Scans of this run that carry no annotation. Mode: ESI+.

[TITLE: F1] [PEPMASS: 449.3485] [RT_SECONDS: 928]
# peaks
[321.1069, 999]
[177.0569, 893]
[392.2261, 889]
[267.1421, 871]
[430.1782, 852]
[431.3788, 838]
[161.2052, 777]
[393.3235, 716]
[389.3655, 596]
[429.3311, 570]
[367.1178, 525]
[432.3189, 511]
[291.2010, 483]
[394.3692, 469]
[193.0218, 438]
[395.0927, 435]
[140.9905, 414]
[402.0861, 397]
[392.9904, 376]
[402.9594, 350]
[145.1487, 337]
[391.3539, 336]
[317.0847, 332]
[335.0530, 329]
[365.2092, 327]
[337.1382, 309]
[322.1469, 304]
[433.1806, 302]
END

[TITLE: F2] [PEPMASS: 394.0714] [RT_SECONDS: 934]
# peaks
[268.1482, 999]
[269.1459, 350]
[267.1888, 224]
[134.1149, 188]
[335.2393, 158]
[323.1750, 109]
[199.0901, 94]
[211.1349, 89]
[336.1931, 87]
[251.1442, 67]
[270.1050, 62]
[283.1722, 61]
[322.2341, 54]
[309.1568, 52]
[291.1904, 50]
[225.0590, 43]
[375.2366, 41]
END

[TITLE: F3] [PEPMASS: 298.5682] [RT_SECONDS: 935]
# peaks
[268.1782, 999]
[270.2248, 664]
[142.0531, 383]
[281.1157, 363]
[226.1781, 332]
[128.0212, 322]
[279.0840, 256]
[159.0217, 247]
[125.1332, 239]
[256.1465, 157]
END

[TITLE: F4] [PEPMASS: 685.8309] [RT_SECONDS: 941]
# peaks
[429.3497, 999]
[371.2304, 888]
[647.2095, 607]
[347.1649, 602]
[683.2523, 565]
[640.0220, 518]
[613.3824, 505]
[675.4305, 478]
[640.3701, 447]
[550.1118, 442]
[571.4590, 362]
[558.3975, 360]
[559.3032, 339]
[580.2094, 316]
[513.4281, 313]
[616.5400, 310]
[655.3459, 305]
[541.4274, 299]
[613.8981, 291]
[428.9573, 275]
[600.5536, 267]
[612.5219, 263]
[645.3654, 254]
[406.4280, 247]
[548.4592, 239]
[480.0215, 231]
[430.2030, 211]
[473.4908, 209]
END

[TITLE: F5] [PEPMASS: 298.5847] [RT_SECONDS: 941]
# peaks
[255.0841, 999]
[268.2289, 739]
[269.2404, 421]
[229.8974, 413]
[242.1469, 347]
[251.1156, 322]
[186.0831, 307]
[280.1467, 238]
[199.0211, 203]
[252.9524, 180]
[270.3033, 130]
[254.1738, 84]
[107.0799, 55]
[228.9229, 52]
END

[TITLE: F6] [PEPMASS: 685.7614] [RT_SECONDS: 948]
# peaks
[429.2527, 999]
[371.2485, 521]
[387.2207, 515]
[683.3632, 273]
[430.2534, 267]
[405.2355, 159]
[329.1548, 150]
[349.2093, 134]
[372.1966, 120]
[615.3941, 104]
[640.3486, 89]
[388.1623, 88]
[667.4160, 68]
[619.2948, 65]
[597.1433, 62]
[611.5475, 56]
[616.5103, 54]
[428.3718, 54]
[447.2408, 54]
[557.2264, 50]
[647.3198, 47]
[347.1642, 46]
[441.3084, 46]
[319.2148, 45]
[531.2388, 44]
[515.3724, 44]
[517.3183, 41]
[651.4076, 40]
END

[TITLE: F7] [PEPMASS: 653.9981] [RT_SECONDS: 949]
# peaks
[317.1867, 999]
[373.2206, 472]
[318.1687, 249]
[371.1898, 179]
[374.2171, 119]
[319.1751, 81]
[649.3860, 66]
[375.1810, 63]
[329.1587, 44]
END

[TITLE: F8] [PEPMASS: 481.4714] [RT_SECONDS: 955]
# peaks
[355.1751, 999]
[356.1603, 224]
[325.1740, 167]
[453.2925, 63]
END

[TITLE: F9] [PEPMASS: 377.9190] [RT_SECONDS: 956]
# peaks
[293.1932, 999]
[253.1623, 654]
[171.0928, 510]
[251.1360, 450]
[159.1008, 329]
[295.1785, 314]
[309.1994, 301]
[157.0915, 299]
[197.0551, 234]
[199.1584, 219]
[294.1569, 211]
[283.1983, 208]
[307.1732, 180]
[183.1653, 164]
[213.1063, 161]
[269.2147, 159]
[227.1451, 157]
[185.1274, 156]
[225.1132, 152]
[297.2204, 128]
[252.1470, 126]
[323.2585, 117]
[211.1329, 110]
[155.0559, 103]
[195.1031, 97]
[223.0728, 96]
[267.1813, 93]
[281.2191, 91]
END

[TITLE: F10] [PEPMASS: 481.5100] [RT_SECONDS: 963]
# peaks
[355.1879, 999]
[356.2160, 201]
[325.1740, 160]
[465.2845, 69]
[453.2768, 46]
END

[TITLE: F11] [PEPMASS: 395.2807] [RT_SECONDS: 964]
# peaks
[269.1303, 999]
[311.1550, 335]
[377.2551, 304]
[270.1180, 287]
[378.2447, 164]
[337.1930, 161]
[325.1862, 161]
[253.1272, 157]
[293.1325, 140]
[271.1878, 104]
[282.1703, 99]
[251.1931, 99]
[134.1104, 94]
[268.0900, 93]
[159.0101, 91]
[173.0168, 80]
[243.1291, 77]
[215.1920, 77]
[283.1838, 77]
[205.0993, 74]
[177.0485, 73]
[323.2493, 72]
[239.2068, 71]
[231.1831, 69]
[161.1524, 67]
[211.0831, 66]
[335.2291, 63]
[312.1331, 61]
END

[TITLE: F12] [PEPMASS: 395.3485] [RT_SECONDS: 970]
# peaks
[269.1528, 999]
[268.1745, 814]
[377.2453, 758]
[134.1129, 646]
[311.1708, 366]
[323.2487, 355]
[251.1388, 322]
[375.2194, 285]
[335.1909, 254]
[241.1748, 212]
[271.0741, 208]
[267.0894, 206]
[293.1808, 195]
[322.3009, 194]
[349.1946, 181]
[195.0720, 177]
[309.1959, 161]
[376.2841, 161]
[215.1066, 160]
[337.1301, 136]
[173.0583, 135]
[299.1158, 132]
[229.1263, 130]
[378.3517, 123]
[297.2335, 118]
[243.0844, 114]
[270.1759, 113]
[325.2615, 109]
END

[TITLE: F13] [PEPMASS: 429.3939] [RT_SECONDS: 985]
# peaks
[311.2504, 999]
[309.2325, 428]
[371.2276, 203]
[409.2598, 182]
[315.0428, 159]
[301.0657, 117]
[310.3099, 107]
[410.2472, 103]
[411.2750, 95]
[324.3576, 78]
[383.2998, 62]
[412.2328, 61]
[343.1868, 56]
[261.1433, 53]
[366.2543, 52]
[217.1258, 50]
[427.3254, 48]
[227.0527, 45]
[373.2696, 41]
[285.1063, 40]
END

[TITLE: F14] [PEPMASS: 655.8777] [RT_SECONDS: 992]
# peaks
[319.1646, 999]
[375.2391, 662]
[317.1751, 596]
[373.1531, 195]
[320.1488, 188]
[653.4570, 118]
[637.3693, 109]
[318.2445, 105]
[636.3396, 95]
[374.2166, 81]
[408.2765, 73]
[545.3741, 62]
[323.0615, 61]
[377.2363, 59]
[371.2768, 57]
[588.2571, 57]
[609.1098, 57]
[640.3044, 52]
[650.6494, 49]
[497.4257, 49]
[376.1707, 48]
[639.5018, 46]
[376.3708, 46]
[313.1477, 46]
[608.4069, 46]
[635.7258, 46]
[638.2811, 44]
[486.2522, 43]
END

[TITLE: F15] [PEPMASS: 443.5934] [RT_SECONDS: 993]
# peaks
[385.2856, 999]
[261.0874, 897]
[399.2112, 486]
[427.3384, 416]
[382.2827, 307]
[415.2533, 293]
[149.0887, 269]
[383.1768, 265]
[313.2129, 234]
[275.0272, 229]
[387.2465, 224]
[424.2726, 208]
[185.0968, 207]
[203.0510, 196]
[311.2789, 194]
[345.1913, 193]
[425.2914, 192]
[247.2307, 182]
[400.4290, 179]
[441.4931, 170]
[175.0351, 165]
[245.3028, 158]
[303.9852, 154]
[270.9850, 150]
[177.0576, 148]
[217.0561, 148]
[271.1463, 144]
[395.1882, 143]
END

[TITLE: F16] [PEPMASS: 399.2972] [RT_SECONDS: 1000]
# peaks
[299.1342, 999]
[311.2648, 704]
[379.2654, 559]
[199.0388, 519]
[296.2659, 453]
[381.2648, 447]
[341.1808, 398]
[271.1467, 370]
[377.8034, 288]
[380.3100, 276]
[353.1207, 276]
[283.2538, 253]
[382.3554, 244]
[257.1823, 234]
[216.9949, 230]
[184.1415, 222]
[225.1521, 211]
[371.2274, 176]
[141.0219, 176]
[260.2041, 173]
[309.2143, 165]
[256.2332, 160]
[339.1091, 152]
[147.0600, 144]
[176.9276, 140]
[149.0127, 140]
[216.0767, 139]
[221.1323, 133]
END

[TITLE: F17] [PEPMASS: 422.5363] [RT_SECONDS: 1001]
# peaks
[336.2582, 999]
[134.0984, 450]
[337.2388, 341]
[377.2397, 176]
[148.1214, 154]
[321.1082, 125]
[322.2271, 117]
[296.2130, 113]
[350.2395, 105]
[195.1219, 92]
[338.2074, 62]
[378.3331, 59]
[351.1825, 59]
[405.3210, 48]
[135.1321, 44]
[146.9574, 44]
END

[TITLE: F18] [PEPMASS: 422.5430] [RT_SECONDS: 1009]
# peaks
[336.2408, 999]
[337.2631, 314]
[134.0921, 159]
[148.0839, 121]
[350.2420, 117]
[377.2431, 110]
[322.2025, 100]
[351.2629, 57]
[338.2177, 54]
[321.1021, 52]
[296.2802, 41]
END

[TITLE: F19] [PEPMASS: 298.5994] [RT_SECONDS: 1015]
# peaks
[181.8970, 999]
[253.0531, 708]
[268.2409, 191]
END

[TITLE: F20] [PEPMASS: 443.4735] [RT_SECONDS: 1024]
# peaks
[261.0777, 999]
[385.3481, 581]
[399.2939, 509]
[427.1754, 450]
[441.2430, 434]
[424.3615, 392]
[397.0707, 334]
[325.3039, 334]
[423.3307, 307]
[217.1059, 289]
[316.0484, 267]
[180.9907, 263]
[425.0936, 238]
[311.2780, 231]
[306.8046, 229]
[383.3189, 223]
[259.1193, 220]
[141.0027, 212]
[426.3478, 208]
[357.1842, 207]
[345.2037, 188]
[367.2792, 188]
[215.0975, 171]
[283.1713, 171]
[221.0400, 170]
[366.1098, 167]
[275.1009, 166]
[374.8845, 166]
END

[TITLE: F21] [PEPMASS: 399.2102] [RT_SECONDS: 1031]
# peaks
[299.1174, 999]
[311.2397, 633]
[283.3031, 336]
[296.2144, 250]
[287.3160, 247]
[341.2861, 241]
[382.3026, 229]
[339.2449, 222]
[199.0223, 221]
[173.0027, 218]
[381.0667, 196]
[217.1360, 157]
[353.2237, 141]
[143.0005, 124]
[356.0844, 122]
[286.1779, 121]
[337.3044, 107]
[218.0219, 106]
[362.0932, 104]
[175.2113, 100]
[380.0332, 97]
[389.0843, 96]
[331.0561, 96]
[186.2095, 92]
[326.0814, 91]
[190.0530, 89]
[216.9197, 88]
[212.1824, 85]
END

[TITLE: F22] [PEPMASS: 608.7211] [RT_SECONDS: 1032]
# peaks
[580.2676, 999]
[355.0249, 441]
[354.2993, 326]
[590.3861, 282]
[467.2797, 269]
[589.3440, 247]
[581.3203, 231]
[551.3140, 209]
[403.0354, 176]
[591.3669, 162]
[539.1926, 159]
[592.4219, 146]
[300.3438, 142]
[461.2675, 134]
[463.3415, 134]
[493.2291, 133]
[590.6713, 130]
[433.2900, 122]
[268.9612, 118]
[550.3334, 111]
[571.4403, 110]
[564.2112, 108]
[283.2604, 103]
[481.2650, 103]
[282.3155, 92]
[298.9454, 87]
[449.2566, 83]
[527.4793, 79]
END

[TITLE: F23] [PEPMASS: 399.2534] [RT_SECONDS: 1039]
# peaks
[341.2783, 999]
[130.1607, 645]
[299.1287, 576]
[311.2355, 431]
[131.0898, 227]
[198.9880, 213]
[340.3580, 190]
[217.1043, 155]
[296.3153, 154]
[283.2672, 144]
[397.1572, 142]
[327.2109, 107]
[380.2341, 104]
[312.3096, 100]
[383.3017, 99]
[397.4609, 98]
[378.7398, 98]
[352.0890, 97]
[212.1853, 95]
[342.4012, 95]
[325.1447, 94]
[337.0611, 90]
[385.2721, 87]
[227.1491, 87]
[271.0330, 86]
[201.0612, 85]
[381.1915, 81]
[353.1160, 79]
END

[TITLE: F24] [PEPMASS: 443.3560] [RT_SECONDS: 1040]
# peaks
[261.0617, 999]
[385.3339, 779]
[311.2587, 689]
[424.2288, 593]
[306.8296, 532]
[357.0899, 440]
[425.2237, 431]
[315.1985, 405]
[423.2027, 375]
[399.2549, 362]
[313.0135, 332]
[382.1955, 283]
[213.0901, 281]
[189.1294, 278]
[396.1610, 269]
[427.3043, 268]
[426.3724, 251]
[376.8884, 250]
[245.1352, 235]
[387.1551, 232]
[274.9170, 229]
[159.1328, 222]
[331.0565, 219]
[309.2774, 214]
[323.1867, 210]
[377.9908, 210]
[226.8562, 209]
[386.3992, 207]
END

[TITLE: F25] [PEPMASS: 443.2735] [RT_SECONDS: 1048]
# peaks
[385.2520, 999]
[397.2500, 897]
[261.0678, 811]
[425.2368, 676]
[424.1962, 623]
[441.3002, 492]
[399.1826, 403]
[357.1035, 364]
[306.8202, 347]
[342.2749, 330]
[311.2921, 314]
[325.2078, 312]
[309.1380, 294]
[383.2504, 274]
[386.2865, 259]
[373.0516, 257]
[213.1758, 239]
[423.2318, 233]
[315.1960, 228]
[398.1606, 221]
[414.2634, 220]
[427.1503, 210]
[323.3369, 210]
[359.0610, 210]
[358.0301, 202]
[384.3975, 191]
[271.1487, 190]
[382.4405, 174]
END

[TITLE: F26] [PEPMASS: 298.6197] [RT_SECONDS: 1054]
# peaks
[253.0722, 999]
[229.9605, 559]
[217.0842, 436]
[240.0842, 326]
[229.1468, 313]
[268.3269, 264]
[268.0524, 239]
[235.0842, 227]
[245.0839, 208]
[294.8341, 150]
[218.9279, 135]
[278.1145, 85]
[283.2979, 64]
[270.3300, 60]
END

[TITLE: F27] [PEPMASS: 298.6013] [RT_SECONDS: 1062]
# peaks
[248.0845, 999]
[250.8638, 771]
[282.2095, 495]
[239.1481, 457]
[269.2719, 346]
[279.0530, 312]
[246.9280, 212]
[255.1469, 160]
[237.2095, 133]
[252.7951, 106]
[241.2705, 86]
[238.0198, 84]
[254.2045, 82]
END

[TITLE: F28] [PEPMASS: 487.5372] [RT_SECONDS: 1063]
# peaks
[305.0855, 999]
[469.2188, 904]
[429.3180, 732]
[265.2051, 644]
[471.2373, 550]
[359.1775, 477]
[470.2606, 475]
[338.8638, 472]
[229.1060, 463]
[441.0564, 429]
[443.2641, 379]
[441.2419, 374]
[482.0991, 373]
[439.3685, 351]
[444.8875, 344]
[320.6969, 334]
[476.3881, 330]
[301.3168, 313]
[345.2388, 307]
[216.9792, 300]
[451.2586, 294]
[366.1853, 290]
[203.0522, 286]
[144.9755, 285]
[430.2904, 284]
[406.9307, 281]
[417.1628, 273]
[445.9680, 271]
END

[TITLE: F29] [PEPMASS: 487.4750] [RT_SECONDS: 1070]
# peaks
[429.2636, 999]
[441.2750, 866]
[468.1588, 809]
[395.2234, 725]
[445.0719, 705]
[265.2641, 704]
[457.1780, 673]
[343.1595, 644]
[471.3643, 642]
[361.3117, 629]
[477.7322, 582]
[305.1675, 553]
[203.0528, 543]
[466.8648, 535]
[443.0759, 533]
[306.0580, 532]
[264.1284, 526]
[469.3902, 514]
[413.2831, 504]
[426.3719, 496]
[403.3240, 463]
[420.7097, 459]
[469.6878, 451]
[470.9930, 428]
[444.4556, 427]
[405.1223, 426]
[451.0551, 422]
[466.0808, 413]
END

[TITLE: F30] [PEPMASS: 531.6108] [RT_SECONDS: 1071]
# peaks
[513.1920, 999]
[515.2034, 961]
[511.7997, 794]
[349.1606, 715]
[514.3282, 655]
[510.6768, 625]
[487.1574, 611]
[511.1996, 582]
[510.2427, 557]
[448.3090, 544]
[473.4212, 539]
[513.5175, 517]
[508.9521, 511]
[521.9795, 505]
[446.7244, 479]
[508.1571, 477]
[277.2617, 468]
[465.3062, 467]
[512.5470, 465]
[337.1543, 439]
[479.5684, 434]
[485.4989, 414]
[461.3078, 408]
[359.1327, 400]
[405.4090, 397]
[401.1820, 383]
[417.2110, 357]
[484.9532, 345]
END

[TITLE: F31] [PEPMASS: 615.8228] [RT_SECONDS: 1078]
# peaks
[597.4112, 999]
[598.4454, 512]
[523.4550, 328]
[541.4424, 187]
[337.2824, 145]
[597.5829, 142]
[339.2843, 124]
[491.3105, 117]
[505.3075, 114]
[524.4374, 107]
[317.2443, 104]
[241.1580, 97]
[489.2975, 94]
[599.3533, 94]
[367.3004, 87]
[415.2552, 87]
[531.3398, 86]
[503.3131, 85]
[559.3859, 83]
[571.3811, 72]
[543.3485, 66]
[243.1885, 62]
[397.3141, 60]
[517.3452, 60]
[579.4351, 59]
[436.3330, 58]
[459.2873, 57]
[447.2835, 56]
END

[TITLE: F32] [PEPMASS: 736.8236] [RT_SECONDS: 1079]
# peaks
[480.2700, 999]
[718.4628, 326]
[538.4634, 262]
[481.3096, 260]
[556.4420, 172]
[554.4600, 140]
[478.1755, 116]
[269.0900, 115]
[691.5141, 107]
[572.5055, 104]
[716.7105, 102]
[719.5046, 95]
[574.4302, 92]
[539.4716, 78]
[555.4650, 77]
[688.4755, 77]
[270.0779, 68]
[558.4724, 67]
[436.2438, 62]
[720.4543, 61]
[670.5245, 55]
[300.2700, 54]
[655.3835, 54]
[394.2695, 49]
[395.2271, 49]
[393.2097, 46]
[671.4750, 46]
[637.5232, 46]
END

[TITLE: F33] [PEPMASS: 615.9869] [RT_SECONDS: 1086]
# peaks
[597.4191, 999]
[598.4038, 326]
[523.4688, 245]
[335.2985, 111]
[505.3961, 97]
[339.2737, 91]
[541.4412, 79]
[524.4072, 76]
[489.2943, 71]
[542.4220, 68]
[559.4069, 67]
[599.4872, 63]
[491.2491, 61]
[506.4262, 57]
[351.3815, 56]
[413.3412, 54]
[371.2881, 52]
[375.3295, 51]
[337.1439, 50]
[403.3529, 49]
[503.3726, 49]
[579.2837, 48]
[261.2158, 46]
[531.2883, 46]
[365.3636, 44]
[519.3173, 42]
[407.3281, 41]
[213.1443, 41]
END

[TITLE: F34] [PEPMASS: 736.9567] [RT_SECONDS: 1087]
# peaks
[480.2929, 999]
[481.2441, 349]
[538.4283, 241]
[718.5826, 235]
[556.4805, 199]
[539.4407, 144]
[717.6346, 126]
[555.3883, 109]
[558.4564, 104]
[479.3286, 97]
[574.4851, 94]
[478.2948, 90]
[716.6267, 87]
[538.7549, 86]
[259.2099, 69]
[393.2072, 68]
[554.4683, 62]
[300.3458, 62]
[698.2289, 60]
[719.4130, 60]
[269.0823, 55]
[235.0575, 54]
[720.3904, 54]
[294.9691, 51]
[326.3370, 51]
[670.5421, 50]
[436.2705, 45]
[282.3308, 44]
END

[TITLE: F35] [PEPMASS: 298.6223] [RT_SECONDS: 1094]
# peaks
[280.1216, 999]
[275.7922, 752]
[219.1469, 706]
[244.1783, 644]
[281.3104, 643]
[279.0824, 608]
[273.7405, 576]
[123.0915, 562]
[283.2112, 449]
[268.1978, 425]
[279.7413, 420]
[261.0531, 412]
[258.7720, 381]
[255.8892, 367]
[142.0224, 363]
[231.1476, 356]
[195.0218, 350]
[197.8653, 292]
[186.0219, 279]
[179.9656, 259]
[172.9589, 257]
[270.2718, 237]
[125.1152, 224]
[209.0557, 219]
[253.3107, 214]
[255.1784, 213]
[269.0840, 208]
[262.9914, 192]
END

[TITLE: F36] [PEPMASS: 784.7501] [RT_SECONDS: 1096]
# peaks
[764.6151, 999]
[599.3715, 916]
[747.6995, 839]
[761.4146, 733]
[613.3554, 511]
[766.9135, 411]
[744.0067, 369]
[502.1135, 363]
[765.8066, 360]
[765.4761, 354]
[505.3016, 354]
[782.7686, 350]
[737.3959, 347]
[740.8711, 333]
[738.1599, 326]
[705.3345, 324]
[596.5424, 322]
[755.0242, 320]
[502.2739, 300]
[766.0471, 286]
[764.2492, 283]
[703.4759, 278]
[704.3979, 273]
[752.5533, 266]
[748.3378, 247]
[535.3807, 247]
[742.2681, 236]
[459.1475, 225]
END

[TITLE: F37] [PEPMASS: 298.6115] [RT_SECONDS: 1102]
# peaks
[279.2408, 999]
[175.0529, 527]
[268.8960, 471]
[263.1464, 444]
[236.1478, 440]
[270.1784, 382]
[280.0380, 361]
[220.8655, 299]
[266.1158, 286]
[199.0529, 282]
[156.0219, 271]
[197.9246, 267]
[280.8799, 263]
[243.0222, 255]
[185.9595, 201]
[239.0220, 198]
[131.0810, 191]
[144.0217, 169]
[283.1468, 165]
[213.8339, 155]
[241.1155, 152]
[147.0530, 134]
[237.2091, 121]
[135.9543, 118]
[254.8657, 111]
[273.7617, 111]
[220.1141, 107]
[218.8660, 106]
END

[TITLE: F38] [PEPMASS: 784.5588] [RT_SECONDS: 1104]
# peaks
[747.6902, 999]
[757.7678, 734]
[504.8362, 732]
[759.8917, 715]
[766.3224, 712]
[668.1738, 674]
[738.4876, 654]
[706.4692, 648]
[753.3220, 621]
[685.3906, 559]
[763.8239, 550]
[761.9281, 532]
[737.7330, 517]
[775.2763, 499]
[616.2618, 495]
[768.8972, 488]
[748.1368, 481]
[742.8293, 478]
[706.1161, 471]
[717.7719, 465]
[717.0842, 458]
[711.0704, 449]
[739.4501, 447]
[755.3627, 431]
[729.1951, 428]
[599.9288, 411]
[695.6470, 396]
[720.9940, 394]
END

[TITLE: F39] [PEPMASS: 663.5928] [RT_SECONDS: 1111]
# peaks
[543.3402, 999]
[607.2845, 491]
[544.3854, 333]
[551.2184, 310]
[552.2604, 198]
[549.3115, 173]
[495.1974, 121]
[336.1043, 106]
[608.2579, 71]
[647.4279, 62]
[564.7192, 54]
[551.3959, 52]
[616.2743, 52]
[352.0977, 50]
[583.2622, 47]
[550.0612, 42]
[438.1168, 40]
END

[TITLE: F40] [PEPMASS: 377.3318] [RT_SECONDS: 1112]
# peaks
[251.1713, 999]
[157.1386, 562]
[250.1437, 376]
[293.1899, 370]
[171.1354, 357]
[252.1612, 298]
[253.1507, 268]
[249.0977, 258]
[159.0528, 212]
[223.1114, 184]
[332.8617, 176]
[363.2679, 166]
[199.1344, 158]
[209.0894, 148]
[183.0654, 147]
[361.2565, 145]
[235.0771, 130]
[210.1409, 127]
[211.0820, 125]
[197.1900, 123]
[267.0974, 122]
[155.0568, 113]
[368.1160, 111]
[172.1081, 108]
[254.1793, 102]
[283.1537, 97]
[307.2241, 97]
[181.0533, 94]
END

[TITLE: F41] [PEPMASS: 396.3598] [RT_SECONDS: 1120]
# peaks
[377.3033, 999]
[337.2934, 836]
[363.2456, 757]
[253.1048, 719]
[311.1666, 709]
[378.3228, 606]
[269.1299, 581]
[271.1480, 558]
[364.2871, 507]
[310.0786, 490]
[307.2010, 361]
[134.1248, 344]
[251.1512, 330]
[293.1849, 318]
[379.3085, 238]
[211.1411, 233]
[294.0871, 215]
[373.7811, 205]
[338.2097, 199]
[183.0055, 179]
[363.3908, 175]
[323.2889, 172]
[394.1540, 165]
[308.2746, 157]
[199.1337, 156]
[351.1881, 146]
[373.1887, 146]
[376.1677, 143]
END

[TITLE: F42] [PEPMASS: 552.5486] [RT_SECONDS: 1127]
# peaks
[361.8703, 999]
[492.1628, 218]
[491.1246, 131]
[455.1776, 128]
[492.5834, 126]
[493.4032, 108]
[534.3103, 108]
[493.7901, 105]
[489.9826, 99]
[494.9756, 97]
[528.6704, 92]
[359.8517, 86]
[498.6892, 85]
[522.9244, 82]
[523.2670, 82]
[533.2576, 76]
[530.4165, 73]
[435.8854, 72]
[496.3710, 72]
[473.2976, 72]
[509.7782, 67]
[497.9500, 66]
[523.5916, 66]
[492.7970, 65]
[453.6740, 61]
[491.4135, 61]
[504.8690, 58]
[490.3088, 57]
END

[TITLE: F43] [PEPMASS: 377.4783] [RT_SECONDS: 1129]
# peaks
[251.0927, 999]
[253.1029, 533]
[157.0655, 427]
[159.1390, 381]
[293.1758, 301]
[332.8347, 275]
[171.1561, 262]
[332.1408, 220]
[252.1260, 201]
[250.1189, 201]
[306.1530, 186]
[223.1054, 183]
[235.1055, 162]
[197.0924, 160]
[297.2394, 155]
[318.9606, 138]
[163.1634, 129]
[198.1075, 129]
[225.1559, 128]
[143.0974, 125]
[321.0923, 119]
[155.1126, 116]
[196.0378, 113]
[307.0975, 100]
[145.0544, 99]
[359.7994, 99]
[322.9665, 98]
[336.1672, 97]
END

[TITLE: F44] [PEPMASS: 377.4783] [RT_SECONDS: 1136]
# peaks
[251.1669, 999]
[171.0851, 426]
[157.0610, 314]
[293.1590, 261]
[159.0452, 251]
[195.1157, 225]
[252.1904, 220]
[155.0534, 216]
[197.0861, 206]
[249.1189, 186]
[199.1660, 169]
[361.1543, 164]
[291.1345, 152]
[306.1946, 136]
[332.8490, 120]
[237.0365, 109]
[223.1121, 108]
[332.0686, 105]
[277.1639, 102]
[184.9751, 94]
[283.2647, 87]
[336.0581, 87]
[375.7080, 86]
[253.3018, 84]
[210.0821, 83]
[224.0950, 74]
[281.1692, 73]
[267.2626, 70]
END

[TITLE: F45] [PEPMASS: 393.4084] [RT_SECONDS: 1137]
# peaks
[268.1457, 999]
[376.2518, 908]
[269.1514, 562]
[251.1339, 406]
[267.0870, 356]
[335.1226, 297]
[314.3884, 220]
[199.0505, 207]
[379.2252, 162]
[211.1625, 154]
[334.1971, 140]
[375.2177, 133]
[249.1302, 131]
[352.2014, 127]
[377.1554, 124]
[391.0991, 121]
[134.1399, 111]
[336.1740, 104]
[239.1783, 98]
[197.0760, 97]
[253.1962, 94]
[174.0556, 91]
[322.2429, 90]
[311.2199, 90]
[329.7744, 86]
[266.1219, 85]
[225.9592, 83]
[189.8692, 80]
END

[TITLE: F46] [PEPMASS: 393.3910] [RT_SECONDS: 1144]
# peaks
[268.1326, 999]
[269.1695, 901]
[376.2914, 501]
[335.1994, 409]
[251.0977, 313]
[377.2574, 282]
[211.1327, 225]
[375.1841, 223]
[267.1407, 223]
[173.1272, 191]
[309.1738, 176]
[171.0305, 165]
[199.0304, 158]
[239.1038, 137]
[253.0542, 132]
[223.2049, 130]
[283.1848, 120]
[336.1952, 119]
[279.0793, 115]
[291.1425, 113]
[209.1137, 111]
[351.3456, 110]
[293.1631, 108]
[249.0957, 101]
[213.1619, 94]
[374.1239, 92]
[322.1651, 92]
[197.1080, 90]
END

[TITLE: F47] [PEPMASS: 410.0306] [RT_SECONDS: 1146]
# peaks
[393.1922, 999]
[391.3030, 385]
[373.3209, 349]
[387.6780, 304]
[267.0770, 281]
[285.2037, 272]
[284.1721, 261]
[353.1799, 252]
[283.1078, 237]
[388.2867, 211]
[297.1650, 194]
[287.1354, 185]
[369.2571, 185]
[279.0843, 181]
[175.1530, 181]
[335.3843, 179]
[269.1122, 175]
[365.2522, 170]
[257.1261, 169]
[157.1098, 169]
[325.2617, 167]
[339.2314, 167]
[285.9678, 166]
[255.1422, 166]
[144.9280, 165]
[383.3316, 162]
[363.2580, 160]
[277.9592, 156]
END

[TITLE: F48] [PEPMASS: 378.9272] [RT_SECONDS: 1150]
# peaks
[253.1783, 999]
[159.0658, 445]
[295.2717, 426]
[309.2283, 413]
[251.2229, 409]
[281.2515, 399]
[293.1770, 329]
[157.0728, 296]
[145.0526, 294]
[254.2068, 284]
[213.1507, 277]
[171.1781, 277]
[197.0418, 246]
[310.2154, 199]
[227.0777, 193]
[199.1188, 190]
[169.0205, 178]
[211.2242, 178]
[225.1230, 177]
[337.2650, 172]
[155.0315, 169]
[187.0841, 167]
[294.1484, 165]
[133.0725, 154]
[241.1292, 149]
[334.1026, 143]
[201.0205, 141]
[239.1838, 135]
END

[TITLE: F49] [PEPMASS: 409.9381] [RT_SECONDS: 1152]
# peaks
[393.2502, 999]
[285.1586, 431]
[269.0885, 366]
[381.3042, 317]
[355.2408, 315]
[340.1061, 287]
[271.0846, 283]
[357.2092, 263]
[190.9821, 240]
[341.1638, 238]
[172.9747, 234]
[267.1042, 230]
[337.0228, 228]
[239.0616, 227]
[187.0425, 223]
[327.3208, 221]
[365.3658, 210]
[284.0628, 205]
[171.1030, 202]
[250.1378, 198]
[215.1588, 188]
[367.3653, 186]
[249.1662, 180]
[281.1472, 179]
[211.0533, 170]
[231.1885, 169]
[353.2344, 165]
[366.0536, 160]
END

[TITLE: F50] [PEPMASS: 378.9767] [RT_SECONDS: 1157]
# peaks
[253.1768, 999]
[309.2158, 899]
[157.0541, 746]
[295.1806, 701]
[159.0893, 591]
[171.0905, 532]
[203.1439, 395]
[281.1225, 317]
[195.1293, 307]
[251.1155, 304]
[323.2456, 277]
[334.1739, 261]
[199.1387, 257]
[135.0745, 235]
[185.0876, 234]
[213.0713, 229]
[265.1044, 226]
[239.0823, 199]
[356.4135, 191]
[256.1995, 187]
[133.1354, 185]
[307.2667, 181]
[351.3297, 180]
[173.1448, 179]
[319.1499, 179]
[214.1156, 171]
[225.0533, 166]
[255.1354, 162]
END

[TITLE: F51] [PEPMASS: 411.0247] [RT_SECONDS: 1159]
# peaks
[393.2378, 999]
[217.2073, 322]
[267.1064, 302]
[259.2377, 302]
[269.1730, 281]
[299.1932, 280]
[369.8259, 270]
[284.1171, 259]
[223.1784, 258]
[287.1132, 235]
[381.3048, 232]
[394.2957, 223]
[285.1420, 217]
[145.0844, 212]
[313.3260, 206]
[391.2360, 202]
[287.2960, 188]
[348.1468, 181]
[239.2075, 178]
[250.2045, 174]
[227.0842, 160]
[173.0759, 149]
[219.1470, 146]
[157.0910, 141]
[215.0628, 139]
[268.0558, 133]
[135.0709, 119]
[175.0532, 118]
END

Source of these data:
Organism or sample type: Fungi
Instrument: amaZon X
Preparation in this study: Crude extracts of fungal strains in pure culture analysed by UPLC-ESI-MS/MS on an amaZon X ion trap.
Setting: root endosphere isolate
Material: crude extract of pure fungal culture
Method: UPLC-ESI-MS/MS, amaZon X
Title: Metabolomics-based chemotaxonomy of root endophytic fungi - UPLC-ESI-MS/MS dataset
